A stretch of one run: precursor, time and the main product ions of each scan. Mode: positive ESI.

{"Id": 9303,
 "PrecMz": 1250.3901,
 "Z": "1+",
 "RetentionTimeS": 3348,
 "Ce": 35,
 "mzs": [979.7969],
 "intensities": [999]}

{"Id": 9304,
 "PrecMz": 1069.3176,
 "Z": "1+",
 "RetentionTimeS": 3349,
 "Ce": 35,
 "mzs": [341.3712,367.1050,369.3345,732.4844,781.3422,802.5442,882.4767,887.6548,906.5347,939.0249,952.7208,995.5244,999.3385,1039.3832,1052.5406],
 "intensities": [218,319,249,185,999,430,189,274,386,695,589,550,318,358,333]}

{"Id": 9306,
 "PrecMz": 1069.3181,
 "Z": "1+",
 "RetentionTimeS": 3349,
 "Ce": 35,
 "mzs": [700.5446,802.3993,845.3727,915.9459,935.6776,946.3616,976.7068,981.5396,993.3311,1007.7568,1024.0002,1025.4561,1036.4222],
 "intensities": [338,274,761,439,222,802,516,286,262,141,999,900,131]}

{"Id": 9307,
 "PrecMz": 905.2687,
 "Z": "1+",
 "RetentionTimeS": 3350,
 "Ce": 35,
 "mzs": [269.1924,270.9804,291.0952,309.2654,333.2210,350.0054,367.0013,381.1445,392.3172,435.0779,453.0142,453.7249,519.3524,579.6412,585.5816,599.0828,697.3052,705.2011,723.2554,728.4973,741.3571,761.4188,843.3802,869.2515,873.7622,875.8817,887.1589,887.8680],
 "intensities": [98,222,407,111,87,59,63,121,149,225,999,77,61,76,86,189,72,157,241,65,251,62,85,384,89,59,294,285]}

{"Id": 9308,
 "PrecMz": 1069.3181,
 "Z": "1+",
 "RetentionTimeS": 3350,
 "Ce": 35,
 "mzs": [589.6307,714.7952,743.7886,746.3124,822.4100,844.5968,949.5575,1025.5160,1026.2914,1033.2902],
 "intensities": [660,328,640,439,999,982,801,871,729,210]}

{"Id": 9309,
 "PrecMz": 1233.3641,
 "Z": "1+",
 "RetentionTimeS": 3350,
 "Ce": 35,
 "mzs": [367.1122,617.4369,675.1744,863.2109,905.4135,1113.0762,1142.6050,1156.3572,1202.4800],
 "intensities": [162,207,332,299,118,300,105,999,387]}

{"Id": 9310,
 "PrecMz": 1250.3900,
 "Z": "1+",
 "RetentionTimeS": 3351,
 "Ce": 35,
 "mzs": [1134.1051,1166.7642,1213.1521],
 "intensities": [363,999,792]}

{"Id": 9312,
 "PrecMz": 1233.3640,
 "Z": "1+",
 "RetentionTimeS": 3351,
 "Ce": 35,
 "mzs": [513.2888,547.6376,601.3337,617.0259,660.4092,966.4224,1071.7794,1198.7483],
 "intensities": [999,457,216,328,591,216,954,231]}

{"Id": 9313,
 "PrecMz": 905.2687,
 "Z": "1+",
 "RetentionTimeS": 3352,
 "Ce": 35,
 "mzs": [291.2310,400.2512,435.1717,436.1501,437.0404,451.0816,453.1506,454.2433,499.9268,504.4887,561.4468,599.1441,600.1178,723.2092,724.0980,741.3668,742.5189,761.1572,761.8631,785.5290,861.5550,869.4988,870.3526,882.2816,886.8046,887.4325,888.2413],
 "intensities": [139,49,124,44,51,42,999,205,30,37,49,95,56,130,55,252,201,34,32,35,76,54,97,48,45,40,160]}

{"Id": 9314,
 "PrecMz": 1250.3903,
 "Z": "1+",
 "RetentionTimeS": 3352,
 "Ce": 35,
 "mzs": [908.4355,1233.4607],
 "intensities": [488,999]}

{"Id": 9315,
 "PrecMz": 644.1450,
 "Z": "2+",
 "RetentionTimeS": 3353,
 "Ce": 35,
 "mzs": [291.1798,435.0621,453.0721,470.3340,471.2211,479.1804,480.0753,553.0106,561.5363,562.2094,563.3378,569.1171,599.3011,611.2461,612.3923,625.4297,669.1389,670.1255,671.1550,795.1064,813.1660,957.1714,959.1105,976.7861,977.3865,1139.1206,1140.3699,1141.1958],
 "intensities": [40,65,117,42,243,42,64,96,126,296,44,68,56,208,54,81,218,148,999,66,57,64,189,77,207,82,69,511]}

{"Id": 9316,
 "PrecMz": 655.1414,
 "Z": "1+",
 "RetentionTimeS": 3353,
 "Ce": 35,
 "mzs": [491.1861,509.1772,553.1411,637.1531],
 "intensities": [999,60,45,41]}

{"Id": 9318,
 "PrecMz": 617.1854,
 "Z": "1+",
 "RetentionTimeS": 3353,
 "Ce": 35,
 "mzs": [200.1529,219.1314,301.3383,309.2056,330.0599,368.8730,372.8450,377.3088,396.4625,402.0572,420.3652,438.3773,452.2263,452.9784,455.1320,467.3794,479.3923,539.5635,557.3719,563.3160,572.5726,573.3407,574.4459,584.4141,590.1436,598.4826,599.5076],
 "intensities": [138,206,226,717,196,270,308,134,123,145,258,157,151,116,318,250,121,520,371,186,476,68,203,212,125,999,979]}

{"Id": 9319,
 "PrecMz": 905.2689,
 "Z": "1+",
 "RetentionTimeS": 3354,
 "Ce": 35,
 "mzs": [255.1261,288.9298,291.1176,309.1204,355.2786,378.6997,399.0627,416.9800,418.3576,435.1117,436.2757,453.2192,454.1206,532.0799,559.0394,582.4791,598.9841,599.5986,705.4363,723.3154,735.5626,741.1813,742.1087,743.9220,753.4423,861.5414,887.4661,888.3004],
 "intensities": [57,35,315,63,41,52,116,86,52,194,42,999,212,61,53,44,117,47,69,93,61,282,63,49,41,45,164,183]}

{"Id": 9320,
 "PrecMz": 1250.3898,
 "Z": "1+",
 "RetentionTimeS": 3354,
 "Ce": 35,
 "mzs": [1088.3958,1210.1201],
 "intensities": [999,692]}

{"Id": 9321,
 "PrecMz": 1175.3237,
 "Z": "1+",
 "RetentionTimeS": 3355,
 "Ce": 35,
 "mzs": [505.7731,559.1219,1156.6477],
 "intensities": [555,659,999]}

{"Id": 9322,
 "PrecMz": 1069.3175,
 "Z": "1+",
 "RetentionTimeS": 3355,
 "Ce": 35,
 "mzs": [386.2104,403.4261,501.4652,571.2548,581.2544,600.7982,786.4252,804.6160,872.2979,893.8000,906.8877,908.5831,934.3191,1052.8171],
 "intensities": [999,349,147,270,576,145,75,131,163,226,679,366,123,996]}

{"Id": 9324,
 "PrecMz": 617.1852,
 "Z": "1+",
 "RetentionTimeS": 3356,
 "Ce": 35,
 "mzs": [188.9314,203.7894,246.0495,286.0309,290.9354,299.3477,302.1910,311.0328,333.3640,382.3277,409.2072,417.4774,423.3093,451.4929,452.3574,453.1154,454.4194,461.0450,558.3325,568.5455,571.3773,575.4938,588.5961,598.4233,599.5236],
 "intensities": [110,103,87,69,810,177,149,137,438,183,260,143,257,82,117,398,593,326,428,217,62,192,218,999,934]}

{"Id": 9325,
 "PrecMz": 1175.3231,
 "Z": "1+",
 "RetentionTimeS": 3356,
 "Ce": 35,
 "mzs": [388.4133,638.3281,1079.3835],
 "intensities": [733,999,949]}

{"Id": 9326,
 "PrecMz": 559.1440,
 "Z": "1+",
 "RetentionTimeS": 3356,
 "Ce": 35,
 "mzs": [253.0991,255.3013,308.1692,361.2151,362.3711,363.1888,395.3199,415.3315,419.3360,482.3453,496.4262,515.9008,523.4910,524.3181,538.2394,540.2051,541.3964,542.4351],
 "intensities": [279,381,354,197,569,143,476,187,177,543,323,553,513,157,210,999,744,387]}

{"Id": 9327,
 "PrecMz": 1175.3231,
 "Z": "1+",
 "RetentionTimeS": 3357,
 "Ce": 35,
 "mzs": [454.0702,543.2462,784.7561,807.3710,873.6709,995.7491,1011.4456,1130.3561,1158.4658],
 "intensities": [618,155,999,533,213,257,509,393,198]}

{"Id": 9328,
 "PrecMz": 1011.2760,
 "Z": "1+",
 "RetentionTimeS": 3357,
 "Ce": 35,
 "mzs": [686.1995],
 "intensities": [999]}

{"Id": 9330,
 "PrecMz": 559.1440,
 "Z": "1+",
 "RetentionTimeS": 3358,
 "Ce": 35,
 "mzs": [234.7913,333.1879,335.2500,387.0326,397.4329,414.4406,455.4625,457.3880,473.3688,499.5073,503.6093,515.5063,517.6028,523.4182,527.1124,540.0797,541.3719,542.4153,548.4184],
 "intensities": [364,94,272,354,160,238,88,222,133,72,72,861,216,191,278,249,999,527,200]}

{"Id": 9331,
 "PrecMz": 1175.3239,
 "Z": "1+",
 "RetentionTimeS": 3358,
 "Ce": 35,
 "mzs": [453.1520,577.0371,683.6558,709.1978,1012.0719,1041.8127,1087.3955,1116.1011,1133.0444,1139.6331],
 "intensities": [613,494,250,146,959,575,335,406,999,422]}

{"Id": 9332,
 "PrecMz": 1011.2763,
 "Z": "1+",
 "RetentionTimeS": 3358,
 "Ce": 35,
 "mzs": [727.6246,881.4099,967.6372],
 "intensities": [601,820,999]}

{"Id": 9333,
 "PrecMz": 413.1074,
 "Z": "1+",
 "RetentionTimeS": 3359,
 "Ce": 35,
 "mzs": [146.8792,214.0928,262.1145,274.3085,282.9844,286.7027,300.3456,307.1658,319.1855,325.3461,340.2738,352.1859,353.4020,366.2576,368.3679,376.3424,384.4036,394.2584,395.3247],
 "intensities": [37,48,39,45,54,67,35,31,30,32,74,31,34,214,77,40,46,999,386]}

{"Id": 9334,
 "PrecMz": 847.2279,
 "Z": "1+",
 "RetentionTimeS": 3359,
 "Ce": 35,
 "mzs": [237.1774,255.1828,273.0323,291.1223,309.1518,333.3641,337.0955,341.3626,357.3108,395.1823,435.2691,437.2437,453.0408,501.1743,541.2372,563.4485,570.1180,639.6013,647.5620,658.4291,666.4180,683.2277,703.3718,714.1651,767.1927,811.1385,828.6017,829.4681],
 "intensities": [65,99,73,277,50,51,69,68,61,999,147,57,634,47,82,51,58,69,53,87,60,457,89,74,65,168,347,189]}

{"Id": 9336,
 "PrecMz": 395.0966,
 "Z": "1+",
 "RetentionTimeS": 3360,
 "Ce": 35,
 "mzs": [118.9818,126.9965,146.9620,165.0692,231.1410,291.1638,377.1859],
 "intensities": [48,32,999,49,61,128,125]}

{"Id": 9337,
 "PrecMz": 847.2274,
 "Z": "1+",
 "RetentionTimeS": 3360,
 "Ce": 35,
 "mzs": [255.1149,271.1484,272.8659,291.2311,309.1914,344.3278,363.3673,377.1189,381.2285,395.0811,435.3134,453.2189,463.4276,540.9409,556.9282,561.1387,581.3654,587.2089,599.4664,647.1721,653.3359,665.3036,671.3043,683.0234,685.1888,811.2744,827.9583,829.4844],
 "intensities": [70,139,88,271,76,75,88,184,76,999,268,598,140,152,105,84,142,97,56,228,77,166,60,374,69,64,74,345]}

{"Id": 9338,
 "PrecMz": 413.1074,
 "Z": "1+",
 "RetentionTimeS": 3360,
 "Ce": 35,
 "mzs": [214.1600,215.2357,226.0172,258.1882,282.2410,305.1300,348.3495,369.1410,376.2145,394.3376,395.3377],
 "intensities": [36,31,61,52,59,44,101,55,80,999,173]}

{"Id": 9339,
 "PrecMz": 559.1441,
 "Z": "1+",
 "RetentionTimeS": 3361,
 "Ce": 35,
 "mzs": [238.2507,255.0618,283.0203,303.3086,335.1750,415.1857,422.4009,461.8109,464.2208,516.3992,523.2798,528.4601,532.2314,542.3176,543.3577,544.9465],
 "intensities": [139,92,154,92,465,138,85,92,154,293,602,404,241,999,392,121]}

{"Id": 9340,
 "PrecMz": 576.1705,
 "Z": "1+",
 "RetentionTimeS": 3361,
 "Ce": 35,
 "mzs": [368.4436,395.3721,414.1942,505.0397,514.2933,528.3226,540.3828,547.4130,558.2748],
 "intensities": [198,999,85,60,69,114,307,239,288]}

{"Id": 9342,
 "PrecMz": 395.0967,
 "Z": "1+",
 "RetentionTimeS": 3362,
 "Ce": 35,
 "mzs": [118.9611,146.9875,164.9775,231.1432,291.1665,377.2183],
 "intensities": [44,999,37,62,116,123]}

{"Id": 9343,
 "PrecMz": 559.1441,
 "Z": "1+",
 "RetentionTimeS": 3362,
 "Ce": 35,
 "mzs": [205.2148,307.1363,308.2202,332.3224,366.4173,394.4428,396.3657,450.1260,475.5240,515.8864,518.4186,535.8438,542.0143,542.6603],
 "intensities": [46,98,409,133,112,95,76,238,46,71,122,41,999,601]}

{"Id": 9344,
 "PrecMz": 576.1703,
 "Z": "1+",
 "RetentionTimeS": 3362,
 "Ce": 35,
 "mzs": [195.1807,245.2319,255.1796,312.7905,395.1550,404.2649,414.2969,441.3633,450.9697,475.5049,532.4271,544.5215,557.5842],
 "intensities": [62,37,78,335,999,203,82,102,95,359,320,94,54]}

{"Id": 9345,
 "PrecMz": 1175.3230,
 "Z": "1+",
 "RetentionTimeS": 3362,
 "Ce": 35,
 "mzs": [921.7955,994.8190,996.5646,1087.7676],
 "intensities": [999,945,844,373]}

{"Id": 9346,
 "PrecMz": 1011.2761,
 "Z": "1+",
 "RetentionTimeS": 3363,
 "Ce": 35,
 "mzs": [460.4284,747.7788,850.3783,886.8029,968.6172,993.8839,995.9646],
 "intensities": [637,573,321,574,309,999,785]}

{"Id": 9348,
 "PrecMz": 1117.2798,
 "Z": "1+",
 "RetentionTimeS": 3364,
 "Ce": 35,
 "mzs": [513.4631,579.5705,617.2891,739.3082,821.5509,917.9961,1052.2632,1080.5396],
 "intensities": [233,379,951,454,298,190,536,999]}

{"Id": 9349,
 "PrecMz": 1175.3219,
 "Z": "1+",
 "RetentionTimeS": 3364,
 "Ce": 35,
 "mzs": [436.1153,475.2990,596.9340,679.9823,761.2438,846.7751,848.0616,849.3646,857.6787,906.4359,920.7408,989.9294,993.8828,995.0898,1014.5009,1047.6392,1048.3107,1158.5000],
 "intensities": [110,95,160,73,531,533,176,999,419,517,279,153,481,131,153,137,117,460]}

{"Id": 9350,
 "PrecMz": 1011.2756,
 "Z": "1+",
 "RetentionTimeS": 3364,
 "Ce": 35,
 "mzs": [335.2545,356.2309,429.2213,542.1715,561.7914,654.9517,798.2837,848.5867,865.6644,952.0990],
 "intensities": [349,257,157,537,140,277,466,405,999,518]}

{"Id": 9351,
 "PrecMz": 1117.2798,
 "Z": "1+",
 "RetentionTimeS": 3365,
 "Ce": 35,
 "mzs": [341.1501,378.3317,399.9652,403.3135,435.4434,551.1673,587.0233,588.1404,599.5226,617.0827,618.4945,665.5690,723.5098,793.2709,947.8490,1014.0037,1015.2731,1038.7231,1081.3989,1089.3704,1100.4124],
 "intensities": [285,445,352,325,347,498,109,262,118,284,220,164,100,219,301,573,300,338,145,182,999]}

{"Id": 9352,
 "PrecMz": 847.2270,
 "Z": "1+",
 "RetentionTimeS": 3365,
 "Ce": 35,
 "mzs": [255.0326,270.9955,273.0381,291.1415,309.1443,377.0365,395.1510,396.2610,398.9746,417.0415,435.3050,436.1592,453.0577,454.1281,483.4180,503.9180,521.3843,525.2563,542.2098,563.2358,599.1808,665.3416,683.4008,684.5438,811.0891,812.0674,829.2829,830.2237],
 "intensities": [235,92,42,193,131,78,999,174,59,83,176,43,314,131,87,46,60,68,96,56,98,124,86,54,90,87,129,99]}

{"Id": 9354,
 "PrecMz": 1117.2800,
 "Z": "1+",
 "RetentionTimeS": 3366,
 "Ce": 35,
 "mzs": [341.2143,599.4382,617.3768,966.0521,991.5681,1040.5930,1080.6036,1098.9602],
 "intensities": [114,103,999,331,274,609,183,282]}

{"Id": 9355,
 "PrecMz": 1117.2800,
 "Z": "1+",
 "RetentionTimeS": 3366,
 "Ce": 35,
 "mzs": [433.3203,528.5275,543.1185,600.4552,617.4264,772.7740,809.6853,936.4082,953.6472,1031.2976,1064.1655,1074.1486],
 "intensities": [709,141,105,301,640,528,294,141,917,664,200,999]}

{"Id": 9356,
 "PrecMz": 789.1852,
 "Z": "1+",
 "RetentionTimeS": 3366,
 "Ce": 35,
 "mzs": [227.1162,229.1227,231.0381,252.1566,255.0436,273.2402,291.2766,298.8216,321.3577,351.4153,377.1223,395.2573,418.8562,479.0075,521.4859,541.2339,565.5807,604.3996,607.1550,649.1953,650.3928,685.4886,703.3975,727.5598,744.3105,745.2952,753.2712,771.1212],
 "intensities": [57,32,356,36,225,73,122,140,167,146,136,999,35,53,35,282,48,54,381,86,42,220,31,212,44,102,426,251]}

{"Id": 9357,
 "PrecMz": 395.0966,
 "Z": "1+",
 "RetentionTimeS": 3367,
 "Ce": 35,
 "mzs": [118.9686,127.0286,146.9758,148.0920,164.9787,231.0009,291.0907,292.1556,377.1288,378.2366],
 "intensities": [45,35,999,261,32,37,92,57,100,75]}

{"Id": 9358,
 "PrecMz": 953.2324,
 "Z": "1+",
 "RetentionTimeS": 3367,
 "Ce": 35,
 "mzs": [405.6766,434.0092,791.4117,916.0158,917.2919,920.3895,934.4481],
 "intensities": [361,277,448,361,888,822,999]}

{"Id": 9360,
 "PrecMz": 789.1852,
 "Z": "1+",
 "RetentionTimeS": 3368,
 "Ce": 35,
 "mzs": [226.9976,231.1443,235.0062,253.0010,255.1283,273.1896,291.0961,320.6561,376.9927,395.2278,424.8217,541.1824,607.2700,625.3597,667.2228,685.4133,703.2878,727.1016,744.8447,753.2212,771.2692],
 "intensities": [43,68,53,30,92,87,59,34,197,999,38,193,100,95,72,271,174,152,57,531,277]}

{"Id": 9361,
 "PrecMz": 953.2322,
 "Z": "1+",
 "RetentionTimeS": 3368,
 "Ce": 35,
 "mzs": [271.0395,395.2696,519.4119,688.1426,708.9742],
 "intensities": [244,290,300,294,999]}

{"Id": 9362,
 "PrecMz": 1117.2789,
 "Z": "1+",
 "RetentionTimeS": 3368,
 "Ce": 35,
 "mzs": [599.4565,617.2762,618.2467,725.2661,896.3905,907.5205,1100.4290,1101.1134,1101.7437],
 "intensities": [151,703,823,311,599,707,999,540,371]}

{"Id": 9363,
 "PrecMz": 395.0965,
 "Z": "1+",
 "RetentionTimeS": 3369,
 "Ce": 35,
 "mzs": [119.0209,126.9848,146.9605,147.9696,164.9863,231.0257,291.0588,292.1716,377.1463,378.1719],
 "intensities": [48,36,999,163,33,38,102,35,108,43]}

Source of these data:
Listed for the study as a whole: Petroselinum crispum, blank sample
MS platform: LTQ-FT (Thermo Fisher Scientific)
Sample: cultivar: Paramount; treatment: cultivation shelf grown; tissue: shoot
Title: LC-MS analysis of parsley
